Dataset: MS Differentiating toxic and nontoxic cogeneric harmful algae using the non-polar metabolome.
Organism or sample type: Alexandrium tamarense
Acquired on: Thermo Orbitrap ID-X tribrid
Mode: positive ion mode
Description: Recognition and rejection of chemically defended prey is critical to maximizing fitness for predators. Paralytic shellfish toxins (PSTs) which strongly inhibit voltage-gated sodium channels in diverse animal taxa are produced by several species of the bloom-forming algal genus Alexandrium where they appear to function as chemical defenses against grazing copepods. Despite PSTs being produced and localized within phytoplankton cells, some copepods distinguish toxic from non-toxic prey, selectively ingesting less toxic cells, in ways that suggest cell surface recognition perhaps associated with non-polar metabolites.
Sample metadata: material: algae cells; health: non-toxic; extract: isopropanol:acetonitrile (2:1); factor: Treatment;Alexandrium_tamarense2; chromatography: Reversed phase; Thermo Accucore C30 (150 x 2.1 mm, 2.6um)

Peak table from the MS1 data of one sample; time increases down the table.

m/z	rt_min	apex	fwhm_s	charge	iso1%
792.671	6.33	5.9e5	3	1	43
920.734	6.34	6.0e5	4	1	55
660.556	6.35	3.0e6	6	1	45
900.729	6.35	2.5e6	3	1	54
649.517	6.35	2.1e6	4	1	49
1008.786	6.35	1.3e6	4	1	76
1010.802	6.35	1.3e6	4	1	73
938.708	6.35	1.2e6	5	1	63
940.724	6.35	1.2e6	4	1	56
906.718	6.35	1.1e6	4	1	51
1024.817	6.35	9.0e5	3	1	68
1022.802	6.35	8.9e5	4	1	71
836.640	6.35	8.6e5	4	1	52
966.739	6.35	7.0e5	5	1	78
968.755	6.35	6.5e5	4	1	55
964.724	6.38	7.2e5	8	1	66
1034.802	6.38	6.5e5	6	1	93
747.625	6.39	2.2e6	6	1	53
672.593	6.40	3.9e6	4	1	53
478.389	6.40	2.3e6	19	1	36
906.661	6.40	2.2e6	4	1	70
1254.866	6.40	1.5e6	4	1	70
700.624	6.40	1.3e6	4	-	-
883.585	6.40	1.1e6	4	1	61
677.548	6.40	1.0e6	4	1	50
948.708	6.40	7.6e5	4	1	58
1166.787	6.40	7.2e5	4	1	90
820.607	6.40	6.5e5	4	1	51
842.687	6.40	6.1e5	6	1	48
1068.700	6.41	2.7e6	4	1	87
966.572	6.41	1.2e6	4	-	-
866.630	6.41	1.2e6	3	1	62
989.561	6.41	8.7e5	4	1	73
1054.684	6.42	3.6e6	4	1	81
970.580	6.42	1.9e6	3	1	35
1070.823	6.42	1.0e6	4	1	70
850.656	6.42	7.8e5	6	1	61
802.635	6.42	6.8e5	4	1	56
1092.738	6.43	3.8e6	3	1	71
880.724	6.43	1.2e6	3	1	62
788.661	6.43	7.8e5	4	1	42
907.522	6.43	6.5e5	4	1	76
720.662	6.43	2.0e6	4	1	42
762.709	6.43	1.8e6	3	1	52
857.648	6.43	1.3e6	4	1	53
952.703	6.43	8.9e5	4	1	77
413.266	6.43	7.5e5	17	-	-
776.724	6.43	6.1e5	3	1	60
883.664	6.43	5.8e5	4	1	59
697.586	6.44	3.4e6	3	1	41
832.241	6.44	1.8e6	3	1	68
854.630	6.44	1.2e6	6	1	57
746.677	6.44	8.4e5	3	1	46
788.724	6.44	7.2e5	3	1	55
852.693	6.45	2.2e6	4	1	59
723.601	6.45	1.6e6	3	1	51
878.708	6.45	1.0e6	3	1	53
551.504	6.46	2.7e6	4	1	41
1094.754	6.46	2.3e6	4	1	72
1155.047	6.46	2.3e6	3	1	80
852.672	6.46	1.1e6	8	1	65
904.703	6.46	9.8e5	7	-	-
1380.913	6.46	5.9e5	5	1	94
960.786	6.46	5.9e5	3	1	73
890.708	6.47	1.7e6	3	1	67
680.583	6.48	1.2e6	3	-	-
313.274	6.49	2.7e6	4	1	20
1104.063	6.49	2.4e6	3	1	64
339.289	6.49	2.1e6	3	1	27
878.687	6.49	2.1e6	5	-	-
371.316	6.49	2.1e6	18	-	-
595.530	6.49	1.4e6	3	1	48
640.588	6.49	1.3e6	4	1	55
710.593	6.49	6.9e5	4	-	-
899.818	6.49	6.7e5	3	1	64
767.633	6.49	6.4e5	5	-	-
1002.833	6.49	6.3e5	3	1	66
917.728	6.49	6.1e5	3	-	-
812.619	6.49	5.9e5	4	1	77
642.525	6.49	5.8e5	3	-	-
743.559	6.50	4.2e6	4	1	59
542.514	6.50	3.7e6	3	1	35
525.488	6.50	3.6e6	4	1	29
940.724	6.50	2.7e6	4	1	64
736.609	6.50	9.2e5	4	1	61
864.693	6.50	8.2e5	7	1	56
922.714	6.50	8.2e5	9	1	77
1010.802	6.50	7.9e5	6	1	62
721.577	6.50	7.7e5	3	1	50
1024.818	6.50	5.8e5	4	1	84
596.645	6.51	4.3e6	4	1	40
610.661	6.51	2.6e6	5	1	44
535.556	6.51	2.1e6	4	1	34
1338.081	6.51	9.0e5	4	1	94
748.567	6.51	6.5e5	9	1	61
1234.098	6.51	6.0e5	3	-	-
903.563	6.52	4.0e6	4	1	67
1238.050	6.52	1.4e6	3	1	81
642.603	6.52	1.2e6	4	1	34
643.527	6.52	1.2e6	4	1	59
570.546	6.52	1.1e6	4	1	37
653.548	6.52	9.4e5	4	1	61
603.535	6.52	9.2e5	5	-	-
790.656	6.52	7.1e5	5	1	62
636.677	6.52	6.3e5	4	-	-
730.598	6.53	2.5e6	3	1	44
769.574	6.53	1.6e6	3	1	61
838.677	6.53	1.0e6	2	1	46
647.559	6.53	7.5e5	3	1	32
990.668	6.53	6.7e5	4	1	49
1262.050	6.53	6.2e5	3	1	83
895.621	6.54	3.5e6	4	1	63
667.527	6.54	1.6e6	3	1	31
904.703	6.54	9.3e5	4	-	-
688.588	6.54	9.0e5	4	1	68
622.661	6.54	8.9e5	4	1	45
173.448	6.54	6.6e5	4	-	-
854.687	6.54	5.8e5	4	-	-
918.698	6.55	2.6e6	3	1	67
902.687	6.55	1.4e6	11	1	64
792.614	6.55	9.9e5	4	1	38
792.651	6.55	7.7e5	3	1	55
904.724	6.55	6.6e5	3	1	43
681.582	6.55	6.3e5	7	-	-
1254.866	6.55	3.1e6	3	1	60
877.675	6.55	1.7e6	10	-	-
978.776	6.55	1.6e6	5	1	64
879.600	6.55	9.6e5	3	-	-
898.713	6.55	6.7e5	4	1	68
856.703	6.55	6.1e5	3	-	-
1116.771	6.56	2.1e6	4	1	81
1355.806	6.56	1.9e6	4	1	75
826.713	6.56	1.8e6	4	1	60
742.656	6.56	7.0e5	3	-	-
1389.859	6.56	5.9e5	4	1	103
950.723	6.57	2.7e6	4	1	70
1372.832	6.57	1.4e6	4	1	85
840.672	6.57	8.6e5	4	1	46
907.656	6.57	5.7e5	3	1	49
868.645	6.58	1.9e6	4	1	71
964.739	6.58	1.7e6	4	1	70
726.640	6.59	4.2e6	3	1	56
885.601	6.59	2.9e6	4	1	56
675.604	6.59	1.5e6	4	1	56
892.645	6.59	1.4e6	4	1	63
852.672	6.59	1.1e6	5	1	64
906.718	6.59	8.1e5	4	-	-
762.709	6.59	6.7e5	3	1	40
703.564	6.60	3.8e6	4	1	47
944.755	6.60	2.6e6	3	1	56
804.614	6.60	2.4e6	3	1	61
942.739	6.60	1.2e6	6	1	48
1012.818	6.60	9.5e5	4	1	79
1194.785	6.60	7.4e5	4	1	97
855.691	6.60	6.5e5	11	-	-
832.645	6.60	6.3e5	3	-	-
921.679	6.61	1.4e6	3	1	67
856.645	6.61	1.4e6	3	1	58
748.567	6.61	7.5e5	3	-	-
1026.833	6.61	5.9e5	6	1	79
881.627	6.62	6.7e5	4	1	85
886.713	6.63	4.3e6	4	1	66
596.561	6.63	4.1e6	4	1	38
652.624	6.63	2.8e6	4	1	36
573.485	6.63	2.6e6	3	1	30
994.770	6.63	2.3e6	2	1	70
295.263	6.63	1.4e6	3	1	20
436.342	6.63	1.1e6	11	-	-
595.541	6.63	1.0e6	3	1	36
479.393	6.63	9.0e5	11	-	-
1196.928	6.63	5.7e5	4	1	57
928.760	6.64	1.8e6	3	1	81
971.695	6.64	1.5e6	3	1	70
782.630	6.64	6.9e5	4	1	41
791.797	6.64	6.3e5	7	1	62
1386.848	6.65	1.1e6	3	1	83
690.603	6.65	7.7e5	4	1	49
997.710	6.65	5.9e5	4	1	54
992.755	6.66	4.7e6	4	1	74
1062.833	6.66	3.2e6	4	1	78
1076.849	6.66	2.2e6	3	1	67
876.672	6.66	2.2e6	11	-	-
903.563	6.66	1.9e6	5	1	62
883.643	6.66	1.5e6	6	1	56
1369.821	6.66	1.5e6	3	1	72
798.640	6.66	1.4e6	5	1	72
1250.917	6.66	8.9e5	4	1	90
750.559	6.66	8.8e5	25	-	-
1097.758	6.66	7.7e5	3	1	55
1020.786	6.66	7.1e5	4	1	79
1200.901	6.66	6.0e5	3	1	100
1582.138	6.66	2.0e6	3	1	104
1144.802	6.66	1.8e6	3	1	83
854.687	6.66	1.2e6	8	-	-
906.776	6.66	9.4e5	4	1	55
862.713	6.66	9.3e5	3	1	52
932.732	6.66	8.6e5	8	-	-
948.765	6.66	8.1e5	6	-	-
761.641	6.66	6.5e5	3	1	42
986.744	6.66	6.2e5	3	1	73
1403.874	6.66	6.1e5	2	1	63
688.588	6.67	2.9e6	4	1	40
1099.709	6.67	1.5e6	4	1	66
802.656	6.67	7.8e5	8	1	52
706.598	6.67	7.8e5	3	1	43
847.573	6.67	6.0e5	3	-	-
618.525	6.68	1.2e6	4	1	43
303.253	6.68	9.2e5	3	-	-
732.614	6.68	7.3e5	3	1	30
626.608	6.68	7.1e5	3	-	-
818.630	6.68	6.8e5	4	1	62
910.692	6.69	2.7e6	3	1	64
934.692	6.69	2.6e6	3	1	66
885.671	6.69	1.9e6	3	-	-
887.616	6.69	1.8e6	3	-	-
911.617	6.69	1.5e6	3	1	70
603.532	6.69	9.7e5	4	1	58
904.761	6.69	9.3e5	4	1	55
740.640	6.69	8.6e5	4	1	66
692.583	6.69	6.6e5	3	-	-
894.661	6.70	3.6e6	4	1	63
906.260	6.70	3.4e6	3	1	72
976.739	6.70	1.9e6	3	1	63
1120.769	6.70	1.9e6	4	1	80
966.755	6.70	1.5e6	3	-	-
994.722	6.70	1.5e6	3	1	66
990.755	6.70	1.3e6	3	1	90
948.729	6.70	1.0e6	6	-	-
698.572	6.70	9.1e5	3	1	44
1184.943	6.70	7.2e5	3	1	77
784.624	6.70	6.8e5	5	1	60
1112.870	6.70	6.2e5	3	1	63
975.621	6.71	1.1e6	6	1	64
806.630	6.72	2.9e6	3	1	51
782.645	6.72	1.6e6	6	1	58
974.673	6.72	1.5e6	4	1	68
1332.913	6.72	1.2e6	4	1	81
742.598	6.72	9.2e5	3	1	60
1290.867	6.72	6.5e5	3	-	-
1002.698	6.72	6.1e5	2	1	63
830.666	6.72	6.0e5	3	-	-
700.624	6.72	5.8e5	3	-	-
911.717	6.72	5.7e5	6	-	-
1799.290	6.73	1.4e6	3	1	104
1824.451	6.73	8.7e5	2	1	177
173.449	6.73	8.0e5	5	-	-
593.598	6.74	4.9e6	4	1	39
680.703	6.74	2.3e6	4	1	50
694.719	6.74	2.0e6	4	-	-
664.588	6.74	2.0e6	3	1	51
1761.403	6.74	1.1e6	3	1	113
936.786	6.75	4.8e6	3	1	56
1118.787	6.75	4.6e6	3	1	75
950.802	6.75	3.2e6	4	1	63
695.722	6.75	1.5e6	3	1	16
694.577	6.75	1.0e6	7	-	-
173.448	6.75	9.5e5	7	-	-
1022.753	6.75	6.8e5	3	-	-
949.732	6.75	6.2e5	7	-	-
812.698	6.76	4.6e6	3	1	57
892.724	6.76	3.8e6	4	1	65
1122.785	6.76	2.8e6	3	1	71
962.802	6.76	2.6e6	4	1	65
976.818	6.76	1.7e6	4	1	78
804.672	6.76	1.6e6	4	1	53
1150.886	6.76	1.3e6	3	1	82
876.672	6.76	1.2e6	3	-	-
1020.738	6.76	9.6e5	3	1	63
1777.355	6.76	7.9e5	4	1	109
966.755	6.77	4.4e6	4	1	70
910.693	6.77	3.0e6	2	-	-
887.616	6.77	2.9e6	3	1	54
1382.929	6.77	2.4e6	3	1	76
650.608	6.77	9.9e5	3	-	-
1218.860	6.77	8.2e5	3	-	-
950.781	6.77	7.9e5	7	1	84
820.703	6.77	6.0e5	7	1	61
870.661	6.77	3.5e6	4	1	67
906.740	6.77	2.1e6	4	1	55
880.724	6.77	1.9e6	4	1	61
719.559	6.77	1.3e6	4	1	50
886.713	6.77	7.5e5	4	1	55
974.781	6.77	7.4e5	7	-	-
369.336	6.77	6.6e5	3	-	-
844.645	6.77	5.9e5	6	1	63
1798.308	6.78	9.5e5	3	-	-
886.662	6.78	7.8e5	6	-	-
732.614	6.78	7.0e5	4	-	-
1853.277	6.78	5.7e5	2	-	-
937.632	6.79	4.9e6	4	1	64
918.740	6.79	4.6e6	5	1	58
978.755	6.79	4.3e6	4	1	70
992.770	6.79	3.0e6	3	1	68
988.818	6.79	2.9e6	3	1	63
1254.866	6.79	1.6e6	3	1	72
913.632	6.79	1.5e6	4	1	71
900.729	6.79	1.5e6	5	1	52
1847.319	6.79	1.3e6	2	1	135
1028.849	6.79	1.1e6	3	1	58
766.656	6.79	1.0e6	3	1	47
988.739	6.79	9.4e5	3	1	87
974.744	6.79	9.3e5	7	1	68
1282.898	6.79	8.9e5	3	1	63
909.733	6.79	6.4e5	7	-	-
903.727	6.79	6.1e5	2	-	-
1823.318	6.79	5.8e5	2	1	158
896.677	6.80	2.5e6	3	1	59
959.687	6.80	1.7e6	4	1	61
1192.932	6.80	1.5e6	4	1	113
792.606	6.80	1.1e6	6	1	65
647.459	6.80	8.1e5	3	-	-
975.784	6.80	7.8e5	6	-	-
508.545	6.80	7.7e5	3	-	-
688.588	6.80	6.6e5	3	1	50
764.575	6.80	6.2e5	21	1	61
917.579	6.81	3.2e6	7	1	57
914.745	6.81	2.6e6	2	1	91
856.703	6.81	1.8e6	18	-	-
1014.833	6.81	1.4e6	3	1	68
885.658	6.81	9.2e5	5	-	-
740.640	6.81	9.1e5	5	-	-
810.640	6.81	7.1e5	6	1	68
1170.818	6.82	2.4e6	3	1	98
944.755	6.82	2.3e6	5	1	65
950.744	6.82	2.2e6	6	1	67
956.734	6.82	1.7e6	9	1	70
976.796	6.82	1.4e6	8	1	78
933.736	6.82	1.4e6	6	-	-
1149.758	6.82	1.3e6	4	1	78
808.645	6.82	1.2e6	3	-	-
822.719	6.82	1.1e6	3	1	37
1064.849	6.82	7.7e5	4	1	91
633.452	6.82	6.8e5	6	1	57
847.646	6.82	6.8e5	3	-	-
786.640	6.82	5.9e5	8	-	-
1233.967	6.82	5.9e5	4	-	-
988.797	6.82	5.8e5	4	-	-
994.771	6.83	2.1e6	6	1	73
884.731	6.83	1.2e6	7	1	63
909.658	6.83	8.6e5	2	-	-
990.812	6.83	8.6e5	5	-	-
806.622	6.83	8.4e5	6	-	-
668.583	6.83	8.1e5	3	-	-
1078.865	6.83	6.2e5	3	1	75
1216.065	6.84	3.6e6	2	1	80
619.527	6.84	3.6e6	3	1	38
911.674	6.84	2.9e6	4	1	72
579.535	6.84	2.3e6	3	1	46
1211.110	6.84	2.1e6	3	1	69
936.677	6.84	1.1e6	3	-	-
624.593	6.84	1.1e6	3	1	50
1006.807	6.84	8.3e5	4	1	85
848.734	6.84	8.0e5	4	1	46
806.687	6.84	7.5e5	9	1	73
751.562	6.84	5.8e5	27	-	-
537.572	6.85	4.6e6	3	1	37
766.635	6.85	3.2e6	3	1	60
889.632	6.85	3.0e6	3	1	90
708.614	6.85	2.8e6	3	1	40
640.588	6.85	2.6e6	3	1	38
624.677	6.85	2.5e6	3	1	39
764.640	6.85	1.9e6	3	1	45
935.753	6.85	1.5e6	3	-	-
638.692	6.85	1.5e6	3	1	36
1070.787	6.85	1.4e6	3	1	76
857.706	6.85	1.2e6	17	-	-
1000.797	6.85	8.6e5	8	1	86
738.625	6.85	7.5e5	3	-	-
1007.289	6.85	6.9e5	3	1	102
573.488	6.85	6.4e5	3	-	-
1014.812	6.85	6.3e5	7	1	81
796.645	6.85	5.9e5	3	1	48
912.708	6.86	3.3e6	3	1	72
954.776	6.86	1.6e6	3	1	43
834.682	6.86	1.2e6	3	1	54
940.739	6.86	9.8e5	4	-	-
770.687	6.86	6.9e5	3	1	51
796.703	6.86	6.5e5	4	1	78
905.764	6.86	6.4e5	7	-	-
1169.099	6.86	6.0e5	3	-	-
872.677	6.87	3.5e6	3	1	61
870.740	6.87	1.9e6	3	1	63
1000.760	6.87	1.8e6	7	1	65
846.661	6.87	1.5e6	4	1	48
909.737	6.87	1.2e6	4	1	59
834.661	6.87	1.2e6	2	-	-
1127.741	6.87	6.6e5	4	-	-
784.645	6.88	2.6e6	3	1	48
858.719	6.88	2.2e6	6	-	-
1148.801	6.88	2.0e6	3	1	75
572.561	6.88	1.5e6	3	1	35
1801.334	6.88	8.8e5	3	1	125
1308.913	6.88	7.6e5	5	1	66
903.600	6.88	6.6e5	3	1	71
623.503	6.88	6.1e5	3	-	-
976.739	6.88	5.7e5	4	-	-
939.647	6.89	5.0e6	4	1	71
850.713	6.89	1.6e6	4	1	51
990.755	6.89	1.2e6	6	1	72
1851.351	6.89	1.2e6	3	1	112
